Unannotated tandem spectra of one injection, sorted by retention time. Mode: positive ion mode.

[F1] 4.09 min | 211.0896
33-100%: 115.053, 132.064, 145.070, 157.074, 167.061, 168.074, 170.079, 171.076, 181.078, 182.086, 183.081, 184.091, 194.073, 195.086.

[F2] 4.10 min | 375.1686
33-100%: 119.059, 211.124, 257.129. 8-33%: 133.075, 144.069, 145.077, 169.076, 183.091, 212.126, 233.127, 239.118, 240.124, 258.134, 373.160.

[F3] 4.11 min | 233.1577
33-100%: 132.068, 215.155. 8-33%: 131.061, 133.073, 145.075, 171.092, 172.098, 216.157. 0-8%: 119.059, 132.955, 146.083, 157.076, 158.085, 159.092.

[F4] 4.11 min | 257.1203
33-100%: 98.975, 114.946, 131.061, 132.064, 132.958, 142.954, 145.076, 183.095, 191.974, 196.092, 199.086, 199.120, 221.104, 238.098.

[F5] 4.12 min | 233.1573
33-100%: 131.060, 132.068, 215.155. 8-33%: 119.059, 133.072, 145.076, 158.083, 159.092, 171.091, 172.101, 185.108, 216.160. 0-8%: 146.082, 186.112.

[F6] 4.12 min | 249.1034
33-100%: 131.061, 132.066, 145.075, 156.068, 157.074, 159.092, 171.093, 172.092, 182.072, 183.090, 184.086, 247.099. 8-33%: 119.056, 241.099.

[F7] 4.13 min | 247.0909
33-100%: 119.061, 131.061, 132.067, 145.075, 156.069, 159.091, 171.092, 172.095, 190.090, 211.123. 8-33%: 109.063, 169.079, 182.074, 241.100.

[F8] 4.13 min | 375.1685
33-100%: 119.062, 133.077, 211.125. 8-33%: 132.068, 145.077, 169.077, 183.089, 221.106, 233.130, 235.095, 239.117, 257.126, 301.138, 373.157.

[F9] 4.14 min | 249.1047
33-100%: 131.060, 132.068, 133.074, 156.069, 157.075, 169.074, 171.092, 172.091, 241.103, 247.100. 8-33%: 119.061, 145.076, 159.093, 184.088.

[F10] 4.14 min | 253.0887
33-100%: 235.088. 8-33%: 220.065, 236.090. 0-8%: 192.069, 197.072, 206.084, 221.069, 237.102, 238.104.

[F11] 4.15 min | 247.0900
33-100%: 119.060, 131.060, 132.068, 133.069, 145.076, 146.086, 155.063, 156.068, 157.071, 159.089, 169.078, 171.090, 172.088, 182.075.

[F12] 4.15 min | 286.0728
33-100%: 182.084, 237.066, 239.082, 240.090, 255.077. 8-33%: 133.071, 145.075, 149.021, 157.082, 183.093, 210.081, 241.089, 267.150, 269.079.

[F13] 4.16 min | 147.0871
33-100%: 131.061, 132.069. 8-33%: 119.060. 0-8%: 133.071.

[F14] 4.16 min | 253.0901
33-100%: 235.087. 8-33%: 207.091, 220.065, 236.088. 0-8%: 119.062, 132.958, 166.060, 167.071, 171.087, 192.070, 194.087, 206.085, 212.087, 221.067.

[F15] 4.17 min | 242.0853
33-100%: 98.972, 128.049, 169.077, 170.080, 181.077, 197.072, 225.066. 8-33%: 131.062, 143.061, 159.090, 173.071, 184.088, 198.078, 212.081.

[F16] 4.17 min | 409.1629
33-100%: 133.076, 277.110. 8-33%: 278.110, 363.136, 407.239. 0-8%: 132.068, 134.078, 203.005, 249.115, 262.083, 276.123, 278.159, 310.077, 364.139.

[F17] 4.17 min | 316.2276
33-100%: 171.092, 271.213, 274.107, 299.136, 299.213. 8-33%: 133.077, 146.085, 159.093, 183.091, 218.957, 247.100, 253.134, 254.135, 300.218.

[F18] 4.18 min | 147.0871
33-100%: 131.061, 132.069. 8-33%: 119.060, 133.071.

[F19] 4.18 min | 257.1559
33-100%: 98.974, 131.059, 131.952, 132.068, 132.957, 133.075, 134.077, 173.962, 197.107, 199.125, 239.115. 8-33%: 114.945, 169.079, 186.113.

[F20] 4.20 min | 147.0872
33-100%: 131.061, 132.069. 8-33%: 119.060, 133.071.

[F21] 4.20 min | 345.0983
33-100%: 259.100, 272.094, 300.089. 8-33%: 133.074, 144.055, 258.092, 260.100, 301.094, 328.085. 0-8%: 131.058, 154.042, 173.068, 273.103, 343.188.

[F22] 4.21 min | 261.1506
33-100%: 132.068, 133.076, 147.092, 184.102, 197.109, 215.155, 243.150. 8-33%: 98.975, 131.062, 145.076, 146.083, 159.092, 160.096, 183.095.

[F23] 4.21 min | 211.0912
33-100%: 167.060, 170.073, 172.096, 184.091, 194.075, 195.081, 196.098. 8-33%: 96.995, 139.005, 142.022, 145.080, 157.080, 168.069, 176.052.

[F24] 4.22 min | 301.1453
33-100%: 109.064, 123.080, 133.076, 283.144. 8-33%: 110.067, 111.043, 151.075, 169.084, 185.107, 197.108, 201.103, 223.123, 225.104, 226.111.

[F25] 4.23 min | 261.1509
33-100%: 132.068, 133.075, 145.075, 147.090, 215.155, 243.149. 8-33%: 119.059, 131.059, 146.083, 159.090, 171.091, 187.122, 244.153, 259.142.

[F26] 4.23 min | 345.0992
33-100%: 259.099. 8-33%: 132.063, 133.077, 157.076, 199.123, 247.108, 258.087, 260.104, 300.083. 0-8%: 146.077, 155.065, 172.102, 201.105, 328.080.

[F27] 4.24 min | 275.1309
33-100%: 186.116, 229.135. 8-33%: 171.092, 172.099, 211.123, 213.139, 230.137. 0-8%: 183.091, 187.120, 196.099.

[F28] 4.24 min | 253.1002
33-100%: 107.060, 119.059, 132.959, 133.075, 135.055, 159.060, 225.115, 235.098. 8-33%: 108.068, 131.061, 132.066, 191.972, 251.090, 251.132.

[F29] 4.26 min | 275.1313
33-100%: 186.116, 229.135. 8-33%: 171.092, 172.100, 211.124, 213.140, 230.138. 0-8%: 183.092, 187.119, 196.101.

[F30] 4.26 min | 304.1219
33-100%: 132.068, 145.075, 273.113, 275.129, 285.114, 286.121, 287.130. 8-33%: 119.059, 131.060, 133.076, 157.076, 171.093, 173.070, 185.069.

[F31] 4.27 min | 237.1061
33-100%: 119.059, 145.065, 208.086, 220.087, 234.088, 235.096. 8-33%: 108.067, 144.057, 181.077, 194.073, 210.101, 218.073, 219.078, 221.092.

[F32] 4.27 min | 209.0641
33-100%: 131.060, 145.078, 157.076, 167.061, 184.085, 194.073, 196.099. 8-33%: 98.977, 110.014, 141.109, 159.151, 165.098, 183.085, 184.046.

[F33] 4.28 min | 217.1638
33-100%: 132.069, 145.077. 8-33%: 119.059, 131.061, 133.072, 146.082. 0-8%: 159.092.

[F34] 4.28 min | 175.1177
33-100%: 132.069. 8-33%: 131.061, 133.072, 145.076. 0-8%: 119.060, 146.083.

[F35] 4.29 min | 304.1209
33-100%: 132.067, 133.076, 145.074, 169.075, 185.109, 225.133, 257.202, 259.102, 274.117, 285.114, 285.197, 286.118, 287.135, 289.140.

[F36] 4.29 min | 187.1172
33-100%: 131.059, 132.067. 8-33%: 104.992, 119.057, 133.075, 141.073, 145.007, 145.073, 146.019, 146.082, 157.076, 159.091, 180.075, 181.061.

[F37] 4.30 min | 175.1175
33-100%: 132.068. 8-33%: 131.060, 133.072, 145.076. 0-8%: 119.060, 146.084.

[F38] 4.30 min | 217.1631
33-100%: 132.068, 145.077. 8-33%: 131.058, 133.071, 146.083, 159.092, 173.107, 199.122. 0-8%: 119.058, 132.959, 147.088, 169.074, 170.082, 174.108.

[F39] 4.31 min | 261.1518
33-100%: 133.076. 8-33%: 98.974, 134.080, 146.084, 149.070, 243.151, 243.184, 259.147. 0-8%: 119.059, 145.078, 171.090, 244.155, 244.190, 248.113.

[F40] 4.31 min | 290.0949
33-100%: 247.099. 8-33%: 119.058, 171.090, 245.087, 248.101, 262.111, 272.096, 273.080. 0-8%: 102.035, 129.043, 145.080, 146.074, 213.143, 263.096.

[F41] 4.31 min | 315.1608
33-100%: 123.080, 131.059, 133.077, 145.074, 146.086, 173.067, 297.162. 8-33%: 211.126, 239.110, 241.133, 254.108, 269.074, 274.117, 313.185.

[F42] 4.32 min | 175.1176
33-100%: 132.069. 8-33%: 131.061, 133.073, 145.076. 0-8%: 119.060, 146.083.

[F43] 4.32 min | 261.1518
33-100%: 133.076. 8-33%: 98.976, 131.060, 132.068, 145.075, 159.092, 161.108, 172.097, 173.108, 201.104, 215.156, 243.151. 0-8%: 134.079, 243.181.

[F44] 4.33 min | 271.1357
33-100%: 133.076, 146.084, 149.025, 157.086, 159.090, 183.094, 197.106, 211.123, 227.154. 8-33%: 195.103, 198.114, 199.120, 226.147, 255.150.

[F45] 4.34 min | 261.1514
33-100%: 98.973, 131.062, 132.067, 133.075, 145.076, 158.083, 173.108, 201.104, 243.152. 8-33%: 161.105, 187.128, 215.153, 241.129, 244.155.

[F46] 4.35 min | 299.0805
33-100%: 133.077, 272.095, 273.097, 282.081. 8-33%: 119.062, 129.048, 139.049, 147.091, 210.111, 237.143, 255.115, 281.132, 283.089, 297.171.

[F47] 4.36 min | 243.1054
33-100%: 199.087, 200.095. 8-33%: 132.068, 145.076, 157.076, 158.083, 159.091, 169.077, 170.083, 171.092, 173.106, 183.092, 185.071, 201.101.

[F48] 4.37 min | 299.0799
33-100%: 272.096. 8-33%: 129.043, 132.063, 133.075, 154.042, 159.089, 189.055, 209.108, 223.057, 237.144, 258.083, 273.102, 282.077, 283.152.

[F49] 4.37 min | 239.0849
33-100%: 211.099. 8-33%: 98.974, 184.090, 194.073, 210.088. 0-8%: 119.062, 167.060, 182.076, 183.086, 185.084, 195.079, 199.087, 212.100, 237.083.

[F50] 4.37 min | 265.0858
33-100%: 251.117, 252.127. 8-33%: 145.021, 145.077, 166.977, 201.099, 207.104, 211.059, 221.092, 223.094, 233.100, 250.926, 263.094, 263.129.

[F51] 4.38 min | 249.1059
33-100%: 181.077, 208.088, 233.083, 234.091. 8-33%: 167.061, 180.070, 207.080, 209.091, 232.089, 235.093, 247.099. 0-8%: 168.065, 179.061, 193.066.

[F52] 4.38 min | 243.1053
33-100%: 171.092, 199.089, 200.095. 8-33%: 133.076, 145.075, 158.082, 159.092, 169.076, 170.084, 182.084, 183.093, 185.070, 201.102, 226.110.

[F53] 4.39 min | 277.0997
33-100%: 119.059, 131.060, 143.060, 229.135, 259.096. 8-33%: 132.957, 145.076, 146.084, 159.055, 171.095, 213.141, 257.205, 258.087, 275.134.

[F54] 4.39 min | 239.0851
33-100%: 211.098. 8-33%: 98.972, 133.074, 167.060, 184.089, 194.073, 210.091, 212.102, 225.104, 226.110. 0-8%: 185.097, 197.108, 209.083, 223.119.

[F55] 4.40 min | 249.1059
33-100%: 181.077, 208.088, 233.083, 234.091. 8-33%: 179.060, 180.069, 207.080, 209.088, 232.088, 235.094, 247.098. 0-8%: 167.063, 182.080, 206.074.

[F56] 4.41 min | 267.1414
33-100%: 251.119, 252.125. 8-33%: 249.140. 0-8%: 123.081, 223.096, 237.110, 250.159, 253.135.

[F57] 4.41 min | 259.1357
33-100%: 159.092, 199.124, 201.103. 8-33%: 129.046, 133.076, 158.084, 183.092, 184.100, 241.136. 0-8%: 131.062, 157.071, 160.094, 200.126, 202.106.

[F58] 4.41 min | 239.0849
33-100%: 211.098. 8-33%: 98.974, 133.078, 167.060, 183.091, 184.086, 194.074, 195.078, 199.125, 210.090, 212.101, 225.105, 226.107, 237.083.

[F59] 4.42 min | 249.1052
33-100%: 107.058, 158.072, 181.077, 208.089, 222.103, 232.089, 233.091, 234.098, 247.100. 8-33%: 154.066, 183.081, 205.077, 207.085, 235.100.

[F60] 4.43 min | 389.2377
33-100%: 120.106, 145.076, 146.086, 147.093, 172.106, 175.115, 197.109, 226.106, 227.157, 235.098, 271.148, 272.094, 387.171, 387.222.

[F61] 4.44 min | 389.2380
33-100%: 132.070, 133.076, 145.076, 159.036, 173.077, 203.115, 224.108, 225.106, 235.099, 261.123, 275.136, 302.136, 355.239, 387.174.

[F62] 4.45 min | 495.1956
33-100%: 211.098. 8-33%: 212.100, 223.102, 224.105, 273.125, 285.126, 286.127, 353.147, 368.132, 370.159. 0-8%: 274.120, 339.138, 354.155, 390.156.

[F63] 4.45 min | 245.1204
33-100%: 157.076, 158.083, 159.092, 171.090, 185.107, 199.125, 200.095, 201.102, 227.116. 8-33%: 119.061, 133.077, 145.075, 169.081, 200.124.

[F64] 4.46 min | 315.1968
33-100%: 121.100, 133.076, 159.093, 162.078, 169.077, 229.137, 279.186, 297.198. 8-33%: 105.069, 123.079, 145.076, 161.070, 171.093, 264.163.

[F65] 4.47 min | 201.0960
33-100%: 98.975, 145.076, 146.080, 157.077, 158.083, 183.092. 8-33%: 130.053, 132.068, 144.064, 159.093, 168.064, 169.078, 184.096, 199.123.

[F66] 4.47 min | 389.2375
33-100%: 119.057, 133.074, 145.076, 157.076, 243.150, 262.123, 275.128, 277.145, 277.167, 278.146, 317.181, 345.212, 373.201, 387.174.

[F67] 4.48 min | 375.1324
33-100%: 315.122, 329.140, 330.147, 360.120. 8-33%: 133.072, 134.079, 145.072, 199.130, 211.121, 285.111, 287.133, 331.154, 332.128, 361.125.

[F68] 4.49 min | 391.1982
33-100%: 147.095, 262.124, 275.131, 289.145, 389.194, 389.249. 8-33%: 133.079, 211.098, 258.067, 261.114, 312.107, 347.182, 366.072, 373.202.

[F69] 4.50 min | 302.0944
33-100%: 129.045, 257.084, 285.079. 8-33%: 145.076, 147.056, 159.092, 173.107, 215.156, 258.087, 259.098. 0-8%: 130.046, 160.099, 260.101, 286.081.

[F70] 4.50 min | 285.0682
33-100%: 119.059, 129.043, 131.061, 132.066, 145.073, 158.085, 169.076, 172.096, 173.107, 215.119, 251.119, 257.081, 269.128, 273.115.

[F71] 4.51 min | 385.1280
33-100%: 279.086, 284.093, 326.126, 341.150, 367.132. 8-33%: 223.096, 245.088, 247.100, 257.077, 272.098, 285.097, 300.131, 342.158, 368.135.

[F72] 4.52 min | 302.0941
33-100%: 129.045, 257.083. 8-33%: 145.077, 147.055, 159.093, 160.098, 173.107, 215.156, 258.087, 259.098, 285.078. 0-8%: 130.047, 260.101, 286.081.

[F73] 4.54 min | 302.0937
33-100%: 129.045, 145.077, 173.107, 215.153, 257.084, 259.098, 285.078. 8-33%: 131.060, 147.055, 159.092, 172.100, 258.087, 260.102, 300.090.

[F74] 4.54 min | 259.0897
33-100%: 98.974, 119.061, 159.093, 175.125, 183.092, 187.087, 243.156. 8-33%: 131.057, 133.076, 145.075, 146.086, 158.083, 170.087, 199.126.

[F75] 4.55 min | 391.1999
33-100%: 147.093, 263.131, 271.146, 373.206. 8-33%: 131.060, 133.079, 209.103, 210.089, 238.081, 261.119, 275.133, 302.068, 323.150, 389.258.

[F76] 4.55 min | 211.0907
33-100%: 128.060, 129.164, 158.075, 167.060, 169.068, 170.076, 171.986, 172.102, 176.043, 184.088, 186.925, 195.078, 204.048, 209.108.

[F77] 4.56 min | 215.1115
33-100%: 171.091, 172.100. 8-33%: 132.070, 132.957, 142.954, 144.067, 145.073, 157.075, 158.084, 169.077, 173.104, 182.082, 183.090, 197.109.

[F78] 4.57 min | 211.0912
33-100%: 145.078, 157.080, 167.060, 168.066, 170.092, 171.093, 183.087, 184.087, 194.070, 195.075, 196.095. 8-33%: 132.958, 148.064, 200.037.

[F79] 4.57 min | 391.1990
33-100%: 227.152, 262.122, 271.144, 272.151, 317.185. 8-33%: 163.114, 175.090, 211.100, 236.116, 239.128, 242.100, 249.121, 274.121, 275.124.

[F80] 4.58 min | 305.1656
33-100%: 131.060. 8-33%: 104.051, 145.077, 187.125, 259.099. 0-8%: 119.059, 132.064, 133.074, 175.122, 258.087, 285.200.

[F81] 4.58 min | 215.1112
33-100%: 132.958, 142.953, 172.100. 8-33%: 114.946, 131.060, 132.069, 144.069, 145.075, 149.959, 150.969, 157.079, 158.085, 169.075, 171.092.

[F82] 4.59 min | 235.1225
33-100%: 121.088, 143.052, 146.077, 149.063, 159.113, 161.063, 168.079, 191.972, 198.107, 199.082, 203.143, 217.166, 218.085, 221.097.

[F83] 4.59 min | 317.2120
33-100%: 271.219, 299.213. 8-33%: 119.059, 132.070, 133.075, 145.079, 147.094, 185.113, 212.095, 272.096, 274.112, 275.095, 299.107, 300.213.

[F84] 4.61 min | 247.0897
33-100%: 132.069, 133.072, 144.067, 145.077, 146.086, 167.062, 170.088, 181.077, 193.060, 197.115, 199.121, 220.098, 229.131, 245.207.

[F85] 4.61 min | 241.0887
33-100%: 98.974, 123.077, 131.057, 169.079, 170.086, 171.093, 211.098. 8-33%: 105.067, 156.071, 157.081, 172.091, 184.092, 197.107, 199.089.

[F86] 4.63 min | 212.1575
33-100%: 114.945, 132.957, 137.095, 151.111, 167.061, 169.073, 172.097, 184.085, 195.083, 197.109, 210.094. 8-33%: 171.094, 173.959, 196.099.

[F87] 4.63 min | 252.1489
33-100%: 133.065, 176.076, 179.107, 194.086, 203.941, 207.097, 208.098, 209.107, 220.106, 233.104, 245.084. 8-33%: 121.080, 167.915, 195.137.

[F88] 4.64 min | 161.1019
33-100%: 131.060, 132.068. 8-33%: 119.060, 133.071, 145.077, 146.084. 0-8%: 119.091, 143.061.

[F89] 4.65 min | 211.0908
33-100%: 110.973, 119.064, 130.970, 131.015, 144.059, 167.059, 168.928, 170.071, 175.127, 183.087, 184.087, 194.076, 195.082, 196.101.

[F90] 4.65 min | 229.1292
33-100%: 145.076, 159.091, 171.096, 172.098, 173.108, 213.141. 8-33%: 131.060, 132.071, 137.098, 144.069, 146.081, 157.079, 158.084, 183.091.

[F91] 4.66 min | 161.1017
33-100%: 132.068. 8-33%: 119.060, 131.059, 145.075, 146.084. 0-8%: 98.973, 133.070, 147.085.

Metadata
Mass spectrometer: impact
Method: injection 10 uL
Material: sea spray aerosol
Extract: aerosol headspace collection
Data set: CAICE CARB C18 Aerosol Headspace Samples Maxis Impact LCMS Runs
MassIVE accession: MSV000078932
